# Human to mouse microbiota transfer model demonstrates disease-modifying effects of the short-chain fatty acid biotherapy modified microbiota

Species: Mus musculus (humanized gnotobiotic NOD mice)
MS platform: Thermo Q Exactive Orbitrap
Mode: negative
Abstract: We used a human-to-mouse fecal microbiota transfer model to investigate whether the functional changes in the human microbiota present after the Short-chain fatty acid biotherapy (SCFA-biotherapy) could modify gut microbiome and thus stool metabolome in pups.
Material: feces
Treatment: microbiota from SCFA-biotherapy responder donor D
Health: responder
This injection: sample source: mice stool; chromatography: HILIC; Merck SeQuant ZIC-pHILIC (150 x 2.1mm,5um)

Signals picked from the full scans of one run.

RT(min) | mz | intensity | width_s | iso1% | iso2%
10.96 | 175.0245 | 1.0e6 | 15 | - | -
10.96 | 323.0779 | 5.5e5 | 29 | - | -
10.96 | 369.1413 | 4.7e5 | 31 | - | -
10.96 | 296.0996 | 3.7e5 | 28 | - | -
10.96 | 223.0612 | 3.7e5 | 17 | - | -
10.96 | 292.1400 | 3.6e5 | 6 | - | -
10.96 | 248.0174 | 3.6e5 | 9 | - | -
10.96 | 475.1952 | 3.6e5 | 5 | - | -
10.96 | 306.0983 | 2.6e5 | 12 | - | -
10.97 | 131.0347 | 6.7e5 | 24 | - | -
10.97 | 223.0826 | 5.5e5 | 26 | - | -
10.97 | 258.0612 | 5.5e5 | 46 | - | -
10.97 | 726.3237 | 3.1e5 | 6 | - | -
10.97 | 214.0449 | 3.1e5 | 11 | - | -
10.97 | 253.1191 | 3.1e5 | 19 | - | -
10.97 | 261.0983 | 2.6e5 | 33 | - | -
10.99 | 272.1254 | 8.5e5 | 25 | - | -
10.99 | 155.0350 | 5.8e5 | 14 | - | -
10.99 | 150.0420 | 5.3e5 | 15 | - | -
10.99 | 309.1450 | 4.6e5 | 20 | - | -
10.99 | 178.0717 | 4.0e5 | 15 | - | -
10.99 | 221.0300 | 3.6e5 | 11 | - | -
10.99 | 266.0663 | 3.5e5 | 12 | - | -
10.99 | 277.2170 | 3.2e5 | 44 | - | -
10.99 | 326.0878 | 2.6e5 | 9 | - | -
11.00 | 397.1605 | 7.2e5 | 25 | - | -
11.00 | 283.0935 | 4.9e5 | 13 | - | -
11.00 | 303.1198 | 4.6e5 | 16 | - | -
11.00 | 310.0179 | 4.6e5 | 9 | - | -
11.00 | 171.0662 | 3.6e5 | 6 | - | -
11.00 | 256.2362 | 3.2e5 | 47 | - | -
11.00 | 249.0046 | 2.8e5 | 7 | - | -
11.02 | 231.0506 | 2.8e6 | 26 | - | -
11.02 | 563.1396 | 1.3e6 | 27 | - | -
11.02 | 120.0503 | 9.0e5 | 15 | - | -
11.02 | 181.0870 | 7.8e5 | 12 | - | -
11.02 | 360.1412 | 4.4e5 | 18 | - | -
11.02 | 273.0866 | 3.6e5 | 15 | - | -
11.02 | 213.0420 | 3.1e5 | 18 | - | -
11.02 | 282.2519 | 3.0e5 | 84 | - | -
11.02 | 443.1769 | 2.8e5 | 29 | - | -
11.02 | 186.0486 | 2.6e5 | 9 | - | -
11.03 | 214.0719 | 2.2e6 | 27 | - | -
11.03 | 254.1029 | 7.2e5 | 28 | - | -
11.03 | 373.1738 | 4.8e5 | 15 | - | -
11.03 | 177.0667 | 4.6e5 | 14 | - | -
11.03 | 144.0301 | 4.4e5 | 13 | - | -
11.03 | 207.0297 | 2.7e5 | 17 | - | -
11.03 | 212.0925 | 2.6e5 | 17 | - | -
11.05 | 259.0933 | 1.7e6 | 15 | - | -
11.05 | 241.0829 | 5.5e5 | 19 | - | -
11.05 | 173.5397 | 2.9e5 | 15 | - | -
11.05 | 344.0983 | 2.6e5 | 14 | - | -
11.06 | 154.0510 | 1.0e6 | 26 | - | -
11.08 | 207.0861 | 6.6e5 | 23 | - | -
11.08 | 211.0722 | 6.1e5 | 19 | - | -
11.08 | 182.0128 | 5.0e5 | 12 | - | -
11.08 | 131.0905 | 4.7e5 | 16 | - | -
11.08 | 234.0518 | 4.4e5 | 16 | - | -
11.08 | 297.1087 | 2.5e5 | 47 | - | -
11.09 | 276.0734 | 1.9e6 | 19 | 12 | -
11.09 | 277.1290 | 5.9e5 | 26 | - | -
11.09 | 137.0243 | 3.2e5 | 21 | - | -
11.09 | 327.1559 | 3.1e5 | 11 | - | -
11.09 | 198.0404 | 2.8e5 | 14 | - | -
11.09 | 245.1027 | 2.7e5 | 31 | - | -
11.09 | 515.1543 | 2.6e5 | 15 | - | -
11.11 | 174.0770 | 2.5e6 | 16 | - | -
11.11 | 218.0666 | 1.0e6 | 25 | - | -
11.11 | 332.0775 | 8.1e5 | 18 | - | -
11.11 | 261.1343 | 5.3e5 | 18 | - | -
11.11 | 445.1390 | 5.1e5 | 17 | - | -
11.11 | 213.0519 | 3.2e5 | 14 | - | -
11.11 | 316.1514 | 2.9e5 | 32 | - | -
11.11 | 351.1233 | 2.7e5 | 32 | - | -
11.13 | 204.0301 | 1.6e6 | 16 | - | -
11.13 | 171.0774 | 3.8e5 | 14 | - | -
11.13 | 298.0556 | 3.3e5 | 18 | - | -
11.13 | 283.1302 | 3.3e5 | 21 | - | -
11.14 | 285.0613 | 6.1e5 | 29 | - | -
11.14 | 160.0807 | 5.0e5 | 18 | - | -
11.14 | 243.0614 | 2.9e5 | 26 | - | -
11.16 | 119.0348 | 2.5e6 | 24 | - | -
11.16 | 239.1037 | 1.3e6 | 17 | - | -
11.16 | 288.1278 | 8.1e5 | 21 | - | -
11.16 | 181.0597 | 4.3e5 | 15 | - | -
11.16 | 291.0724 | 3.5e5 | 26 | - | -
11.16 | 177.5695 | 3.4e5 | 29 | - | -
11.16 | 470.1885 | 3.3e5 | 54 | - | -
11.16 | 259.0712 | 2.7e5 | 15 | - | -
11.16 | 343.1263 | 2.6e5 | 10 | - | -
11.17 | 184.0613 | 1.6e6 | 16 | - | -
11.17 | 246.0616 | 1.1e6 | 15 | - | -
11.17 | 179.0823 | 8.1e5 | 17 | - | -
11.17 | 325.0985 | 6.2e5 | 14 | - | -
11.17 | 189.0335 | 6.0e5 | 17 | - | -
11.17 | 116.0716 | 5.7e5 | 25 | - | -
11.17 | 324.1048 | 4.0e5 | 11 | - | -
11.17 | 385.1721 | 3.7e5 | 22 | - | -
11.17 | 250.0721 | 3.5e5 | 21 | - | -
11.17 | 136.0403 | 2.7e5 | 18 | - | -
11.17 | 390.1306 | 2.6e5 | 18 | - | -
11.19 | 182.0571 | 1.2e6 | 25 | - | -
11.19 | 197.0124 | 1.1e6 | 16 | - | -
11.19 | 137.0355 | 9.1e5 | 20 | - | -
11.19 | 219.0509 | 8.7e5 | 27 | - | -
11.19 | 191.0825 | 7.8e5 | 15 | - | -
11.19 | 330.1669 | 3.2e5 | 31 | - | -
11.20 | 197.0930 | 5.2e5 | 18 | - | -
11.20 | 233.0777 | 2.9e5 | 21 | - | -
11.22 | 309.1067 | 2.5e6 | 17 | 11 | -
11.22 | 89.0242 | 1.1e6 | 13 | - | -
11.23 | 202.0178 | 1.8e6 | 18 | - | -
11.23 | 323.1238 | 5.5e5 | 17 | - | -
11.23 | 172.0251 | 2.6e5 | 16 | - | -
11.25 | 122.9756 | 1.8e6 | 14 | - | -
11.25 | 118.9419 | 5.5e5 | 13 | - | -
11.25 | 150.0753 | 3.3e5 | 18 | - | -
11.26 | 323.1003 | 2.0e6 | 20 | - | -
11.26 | 446.1774 | 1.4e6 | 14 | 18 | -
11.26 | 93.0450 | 6.2e5 | 13 | - | -
11.26 | 181.0177 | 4.9e5 | 13 | - | -
11.26 | 184.0251 | 4.7e5 | 25 | - | -
11.26 | 242.0280 | 4.3e5 | 17 | - | -
11.26 | 397.1860 | 3.9e5 | 14 | - | -
11.26 | 405.1185 | 2.8e5 | 18 | - | -
11.28 | 273.0614 | 1.4e6 | 37 | - | -
11.28 | 232.0825 | 1.1e6 | 52 | - | -
11.28 | 281.1143 | 8.8e5 | 37 | - | -
11.28 | 158.0406 | 5.1e5 | 15 | - | -
11.28 | 265.0932 | 4.0e5 | 34 | - | -
11.28 | 212.0672 | 3.2e5 | 27 | - | -
11.28 | 328.1022 | 2.7e5 | 57 | - | -
11.29 | 128.0352 | 2.2e6 | 30 | - | -
11.29 | 350.1201 | 1.0e6 | 33 | - | -
11.29 | 319.0609 | 1.0e6 | 16 | - | -
11.29 | 189.0880 | 1.0e6 | 23 | - | -
11.29 | 449.1293 | 9.8e5 | 18 | 28 | -
11.29 | 188.0563 | 6.4e5 | 27 | - | -
11.29 | 222.0981 | 6.2e5 | 16 | - | -
11.29 | 214.0830 | 4.6e5 | 36 | - | -
11.29 | 359.1580 | 2.7e5 | 14 | - | -
11.31 | 180.0277 | 1.0e6 | 24 | - | -
11.31 | 269.1142 | 8.3e5 | 26 | - | -
11.31 | 176.0022 | 7.4e5 | 14 | - | -
11.31 | 413.1686 | 7.1e5 | 22 | 26 | -
11.31 | 421.1344 | 5.3e5 | 40 | - | -
11.31 | 275.0889 | 4.3e5 | 35 | - | -
11.31 | 152.0355 | 3.5e5 | 22 | - | -
11.31 | 215.0670 | 3.5e5 | 60 | - | -
11.31 | 152.0022 | 3.4e5 | 15 | - | -
11.31 | 220.0200 | 3.2e5 | 18 | - | -
11.32 | 385.0819 | 3.2e5 | 12 | - | -
11.32 | 355.1021 | 2.5e5 | 22 | - | -
11.34 | 156.0778 | 3.6e5 | 11 | - | -
11.34 | 343.1150 | 3.4e5 | 16 | - | -
11.35 | 364.1141 | 3.5e5 | 9 | - | -
11.35 | 294.0612 | 3.1e5 | 19 | - | -
11.35 | 150.0398 | 2.9e5 | 12 | - | -
11.35 | 219.0984 | 2.6e5 | 45 | - | -
11.37 | 282.0288 | 9.9e5 | 15 | - | -
11.37 | 193.0171 | 5.9e5 | 14 | - | -
11.37 | 365.1349 | 3.8e5 | 21 | - | -
11.37 | 154.0573 | 3.6e5 | 14 | - | -
11.38 | 300.1205 | 1.2e6 | 48 | - | -
11.38 | 234.0982 | 3.1e5 | 13 | - | -
11.38 | 150.0558 | 2.5e5 | 31 | - | -
11.40 | 348.1193 | 3.0e5 | 25 | - | -
11.40 | 273.0809 | 2.6e5 | 15 | - | -
11.42 | 257.0663 | 8.8e5 | 28 | - | -
11.42 | 219.0874 | 4.4e5 | 40 | - | -
11.42 | 270.1098 | 3.5e5 | 17 | - | -
11.42 | 177.0286 | 3.2e5 | 12 | - | -
11.43 | 184.0727 | 3.7e5 | 11 | - | -
11.45 | 278.1242 | 4.4e5 | 29 | - | -
11.45 | 273.1336 | 3.7e5 | 17 | - | -
11.45 | 187.0247 | 3.6e5 | 25 | - | -
11.46 | 292.1042 | 2.8e6 | 20 | - | -
11.46 | 172.0979 | 2.6e6 | 38 | 11 | -
11.46 | 236.0233 | 3.6e5 | 14 | - | -
11.46 | 143.0587 | 3.4e5 | 18 | - | -
11.48 | 209.0124 | 5.4e5 | 28 | - | -
11.48 | 219.0772 | 2.8e5 | 17 | - | -
11.51 | 325.1530 | 4.8e5 | 33 | - | -
11.51 | 314.0868 | 4.0e5 | 65 | - | -
11.51 | 293.1086 | 3.3e5 | 11 | - | -
11.52 | 292.0497 | 9.2e5 | 14 | - | -
11.52 | 389.1728 | 5.9e5 | 17 | - | -
11.52 | 150.0419 | 3.1e5 | 15 | - | -
11.52 | 286.0419 | 3.0e5 | 35 | - | -
11.52 | 193.0353 | 2.6e5 | 28 | - | -
11.54 | 175.0611 | 9.9e5 | 45 | - | -
11.54 | 172.0614 | 9.3e5 | 28 | - | -
11.54 | 267.0475 | 6.8e5 | 14 | - | -
11.54 | 223.0459 | 6.8e5 | 14 | - | -
11.54 | 146.9658 | 2.7e5 | 13 | - | -
11.54 | 199.0247 | 2.5e5 | 19 | - | -
11.55 | 514.3241 | 2.0e6 | 25 | 29 | -
11.55 | 327.0717 | 1.0e6 | 18 | - | -
11.55 | 185.0930 | 6.5e5 | 25 | - | -
